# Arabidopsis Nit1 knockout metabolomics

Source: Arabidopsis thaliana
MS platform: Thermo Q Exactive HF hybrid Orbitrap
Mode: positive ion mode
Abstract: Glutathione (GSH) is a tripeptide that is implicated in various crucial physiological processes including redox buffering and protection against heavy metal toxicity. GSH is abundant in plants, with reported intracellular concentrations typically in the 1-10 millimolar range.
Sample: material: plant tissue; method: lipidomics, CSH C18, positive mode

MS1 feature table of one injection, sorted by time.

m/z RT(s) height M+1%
680.511 219 6.7e5 48
545.457 220 2.7e6 38
822.514 220 1.8e6 59
790.559 220 1.4e6 37
827.469 220 1.3e6 51
805.487 220 1.0e6 -
772.550 220 3.8e6 47
141.001 220 3.5e6 6
832.526 220 2.2e6 50
383.400 220 1.5e6 27
950.637 220 1.4e6 52
688.492 220 1.0e6 39
236.074 220 8.1e5 -
837.481 220 4.9e5 53
675.677 221 4.6e6 54
788.545 221 3.5e6 44
776.524 221 1.4e6 -
232.120 221 1.2e6 -
810.523 221 7.2e5 42
770.536 221 6.5e5 58
394.776 221 5.4e5 52
233.112 221 5.0e5 -
410.778 221 3.1e6 56
571.473 221 1.9e6 42
571.437 221 1.9e6 43
848.530 221 1.8e6 44
952.601 221 1.4e6 51
777.527 221 1.2e6 -
800.544 221 9.6e5 49
853.485 221 8.3e5 39
831.502 221 6.2e5 -
187.058 221 5.7e5 -
382.380 221 5.6e5 33
786.575 222 4.2e6 49
236.168 222 2.1e6 -
957.557 222 2.1e6 57
840.546 222 1.8e6 45
845.503 222 1.8e6 42
722.553 222 1.2e6 80
796.547 222 1.2e6 39
796.505 222 1.2e6 43
607.494 222 1.0e6 37
890.589 222 9.2e5 60
800.581 222 8.2e5 45
813.513 222 7.0e5 40
814.561 222 6.8e5 54
874.559 222 6.4e5 58
337.275 222 4.9e5 -
783.480 222 3.9e6 42
589.484 222 3.8e6 45
778.524 222 3.5e6 41
425.802 222 3.5e6 53
758.498 222 1.4e6 44
714.508 222 1.2e6 42
834.552 222 1.2e6 47
131.163 222 1.1e6 -
782.536 222 9.0e5 49
395.368 222 8.8e5 28
805.460 222 8.4e5 51
569.458 222 8.0e5 37
769.546 222 6.3e5 -
763.454 222 5.2e5 57
786.507 223 1.0e6 -
787.501 223 9.6e5 25
435.348 223 9.1e5 -
824.581 223 8.0e5 48
793.488 223 5.2e5 -
702.215 223 2.9e6 70
206.090 223 6.9e5 -
770.492 223 4.7e5 16
409.781 224 1.3e6 51
945.556 224 3.5e6 66
863.496 224 3.0e6 49
798.566 224 1.8e6 50
401.784 224 1.2e6 58
366.264 224 8.9e5 24
200.074 224 7.2e5 -
885.478 224 6.9e5 -
492.405 224 5.5e5 32
533.433 224 5.3e5 -
474.432 224 5.1e5 30
599.468 224 4.9e5 -
130.065 224 2.0e6 -
505.401 224 1.5e6 23
422.400 224 1.1e6 32
810.565 224 1.1e6 55
806.534 224 7.2e5 54
209.081 224 4.7e5 -
816.538 225 1.0e6 -
300.145 225 9.8e5 -
403.300 225 9.6e5 34
684.430 225 9.5e5 -
730.503 225 9.3e5 46
550.417 225 6.3e5 -
812.584 225 5.5e5 -
726.508 225 2.6e6 41
879.501 225 2.1e6 46
533.414 225 1.0e6 46
459.363 225 8.8e5 43
137.854 225 8.7e5 -
751.573 225 7.4e5 102
307.242 225 7.0e5 -
345.258 225 6.1e5 -
137.857 225 5.8e5 -
902.581 225 4.9e5 53
613.427 226 1.2e6 42
567.421 226 1.1e6 -
389.135 226 1.5e6 17
337.274 226 2.8e6 27
306.279 226 2.0e6 21
784.513 226 1.9e6 47
860.602 226 1.8e6 56
163.133 226 1.6e6 -
404.374 226 1.5e6 26
409.329 226 1.3e6 26
387.347 226 1.0e6 -
773.553 226 9.8e5 -
595.473 226 9.8e5 41
757.551 226 8.7e5 37
722.513 226 7.7e5 52
667.432 226 7.0e5 49
776.581 226 6.0e5 40
685.433 226 5.1e5 14
789.469 226 4.8e5 -
404.778 227 2.0e6 53
242.121 227 6.1e5 -
714.508 227 5.5e5 39
383.368 227 4.7e6 28
580.458 227 4.7e6 34
808.550 227 4.6e6 50
559.437 227 3.0e6 31
820.521 227 1.0e6 -
777.526 227 8.1e5 -
817.544 227 7.6e5 -
1147.837 227 6.3e5 54
848.542 227 4.6e5 52
585.412 228 2.7e6 35
131.163 228 1.0e6 -
766.549 228 1.0e6 59
759.445 228 9.6e5 -
408.773 228 7.9e5 54
796.549 228 6.5e5 67
545.457 228 5.9e5 40
734.499 228 5.8e5 53
836.529 228 5.3e5 66
957.556 228 6.8e5 54
559.472 228 5.7e5 37
782.498 229 1.8e6 47
301.141 229 1.9e6 17
216.095 229 7.6e5 -
632.396 229 5.7e5 40
214.102 229 1.2e6 -
219.048 229 6.4e5 -
205.086 230 4.9e6 -
188.127 230 1.8e6 -
804.540 230 1.5e6 44
884.556 230 1.2e6 45
188.133 230 1.1e6 -
464.374 230 9.7e5 26
188.378 230 8.1e5 -
441.298 230 7.1e5 33
840.538 230 5.8e5 39
780.595 230 4.9e5 117
188.383 230 4.9e5 -
710.478 230 1.6e6 -
949.530 230 6.6e5 -
816.577 230 6.2e5 -
232.146 231 5.2e5 -
790.557 232 1.9e6 -
791.540 232 3.4e6 -
337.274 232 3.3e6 -
834.613 232 2.5e6 30
309.242 232 2.2e6 -
475.342 232 2.0e6 -
215.179 232 2.0e6 -
461.326 232 1.9e6 -
261.221 232 1.8e6 -
128.062 232 1.7e6 -
131.085 232 1.4e6 -
146.360 232 4.7e6 -
233.190 232 3.8e6 -
764.140 232 3.5e6 51
469.280 232 2.8e6 -
304.214 232 2.7e6 -
333.242 232 2.7e6 -
353.269 232 2.4e6 -
146.614 232 1.5e6 -
764.903 233 2.5e6 -
515.374 233 2.1e6 -
758.761 233 2.0e6 -
146.611 233 1.8e6 -
191.882 233 6.7e5 -
146.364 233 4.0e6 -
765.428 233 3.4e6 -
602.476 233 3.2e6 -
395.243 233 7.6e5 -
195.133 235 2.4e6 -
184.073 235 2.1e6 -
195.138 235 1.7e6 -
778.924 235 1.3e6 -
596.476 236 2.0e6 -
238.657 236 5.0e6 18
238.900 236 4.7e6 -
238.908 236 2.9e6 -
775.537 236 2.1e6 70
153.371 237 5.2e5 -
595.473 237 4.0e6 -
710.476 237 3.2e6 47
757.525 237 1.0e6 -
830.556 237 9.9e5 -
153.368 237 7.4e5 -
826.596 238 2.6e6 47
793.566 238 2.4e6 -
982.646 238 1.7e6 75
630.510 238 1.1e6 -
413.802 238 9.8e5 -
411.786 238 3.5e6 52
591.499 238 2.0e6 39
208.631 238 1.6e6 -
808.550 238 1.3e6 -
208.637 238 1.2e6 -
602.478 238 9.5e5 -
208.882 238 7.4e5 -
422.399 238 6.7e5 -
752.531 239 3.4e6 52
792.525 239 1.2e6 48
142.865 239 4.3e6 -
142.869 239 2.9e6 -
190.375 239 2.7e6 -
311.258 239 2.0e6 -
185.868 239 1.4e6 -
830.593 239 1.3e6 73
143.120 239 1.2e6 -
217.089 239 8.1e5 -
447.251 239 7.5e5 -
844.607 239 6.2e5 -
190.626 239 5.8e5 -
190.130 240 4.1e6 -
190.381 240 1.8e6 -
143.116 240 1.7e6 -
415.225 240 1.6e6 15
465.261 240 1.3e6 -
185.873 240 1.1e6 -
186.119 240 5.7e5 -
725.475 240 9.5e5 -
159.030 240 7.5e5 -
359.316 240 6.3e5 -
489.262 240 6.1e5 -
424.794 241 4.0e6 61
765.473 241 3.5e6 47
787.523 241 1.7e6 -
341.305 241 1.2e6 -
236.074 241 8.2e5 -
212.632 241 8.1e5 -
812.525 241 7.1e5 -
608.525 241 7.0e5 -
143.370 241 6.8e5 -
809.551 241 6.8e5 -
611.468 241 6.4e5 -
760.133 241 5.9e5 -
825.539 241 5.8e5 -
212.638 241 5.7e5 -
919.559 241 5.4e5 -
366.373 242 2.6e6 28
433.332 242 1.3e6 27
764.018 242 1.2e6 53
429.373 242 1.2e6 -
392.778 242 3.7e6 51
750.508 242 3.5e6 36
772.549 242 1.5e6 63
184.120 242 1.1e6 -
714.515 242 8.3e5 33
537.415 242 7.6e5 -
184.125 242 6.7e5 -
338.342 242 5.6e5 -
184.371 242 4.7e5 -
599.504 242 4.8e6 48
859.534 242 2.0e6 -
942.616 242 1.8e6 65
907.523 242 1.5e6 53
824.538 242 7.6e5 -
855.500 243 1.0e6 -
802.596 243 6.3e5 -
160.023 243 5.2e5 -
141.001 244 3.6e6 -
214.102 244 1.2e6 -
216.095 244 7.7e5 -
390.763 244 6.2e5 42
437.411 244 5.4e5 -
187.058 244 5.3e5 -
540.235 244 4.8e5 -
563.468 244 4.8e5 43
856.504 244 4.8e5 -
818.531 244 4.8e5 -
205.086 245 4.7e6 14
959.571 245 3.4e6 57
410.778 245 2.7e6 44
160.076 245 2.1e6 -
599.468 245 1.9e6 40
622.445 245 1.2e6 43
214.078 245 1.0e6 -
806.580 245 9.5e5 -
881.515 245 8.4e5 65
478.390 245 5.3e5 43
807.548 245 5.1e5 -
368.235 245 5.0e5 -
810.565 245 5.0e5 -
805.559 245 4.7e5 -
535.411 245 4.6e5 56
214.074 245 5.0e5 -
780.482 245 1.4e6 43
726.507 245 5.7e5 50
280.163 246 4.7e6 11
561.452 246 2.5e6 35
476.431 246 2.0e6 36
768.564 246 1.9e6 54
236.168 246 1.6e6 10
722.534 246 1.4e6 41
459.405 246 1.0e6 32
366.264 246 8.8e5 21
798.566 246 6.5e5 50
838.548 246 6.0e5 57
786.525 246 5.5e5 -
159.011 246 5.5e5 -
774.506 246 5.5e5 52
832.570 246 5.3e5 56
752.531 246 5.0e5 38
247.167 246 4.8e5 -
543.441 246 4.6e5 -
792.559 246 2.9e6 -
561.488 246 5.9e5 34
800.580 246 5.0e5 49
748.548 246 4.8e5 63
403.771 247 2.7e6 50
187.062 247 8.1e5 -
761.462 247 4.7e5 33
806.533 247 2.8e6 43
324.217 247 2.5e6 21
301.141 247 1.6e6 18
717.448 247 8.2e5 58
436.342 247 7.2e5 -
776.521 248 3.9e6 54
795.503 248 1.4e6 60
300.145 248 9.8e5 -
242.121 248 4.7e5 -
188.055 248 4.7e5 -
750.505 248 2.1e6 43
199.189 248 1.9e6 -
724.491 248 1.5e6 45
973.586 248 7.4e5 -
350.255 248 7.1e5 -
802.595 248 5.6e5 65
776.233 249 1.5e6 -
200.074 249 6.7e5 -
777.233 249 1.4e6 77
893.589 249 1.0e6 70
968.631 249 9.6e5 -
182.127 249 7.1e5 -
182.133 249 4.8e5 -
767.484 249 4.7e6 48
904.599 249 4.0e6 45
188.631 249 2.8e6 -
806.558 249 2.2e6 47
188.637 249 1.8e6 -
812.580 249 1.3e6 44
188.882 249 1.2e6 -
590.485 249 1.2e6 17
521.457 249 8.5e5 28
156.113 249 7.2e5 -
313.274 249 6.3e5 -
710.497 249 5.0e5 -
171.149 249 4.7e5 -
197.173 250 3.1e6 9
163.133 250 1.6e6 -
131.163 250 1.3e6 -
190.629 250 9.3e5 -
748.541 250 7.9e5 -
188.887 250 7.7e5 -
143.369 250 7.3e5 -
190.634 250 6.1e5 -
415.225 250 5.2e5 -
698.476 250 5.2e5 -
143.373 250 4.9e5 -
670.469 250 1.4e6 -
554.494 250 7.5e5 -
551.425 250 5.4e5 -
686.475 251 2.1e6 -
214.102 251 1.3e6 -
219.048 251 6.7e5 -
435.360 251 4.8e5 -
599.505 251 3.2e6 37
788.545 251 2.5e6 70
787.477 251 1.8e6 58
810.539 251 1.8e6 39
604.493 251 1.7e6 -
731.510 251 1.6e6 -
597.489 251 1.0e6 -
695.465 251 8.8e5 -
353.269 251 5.9e5 -
147.115 251 5.5e5 -
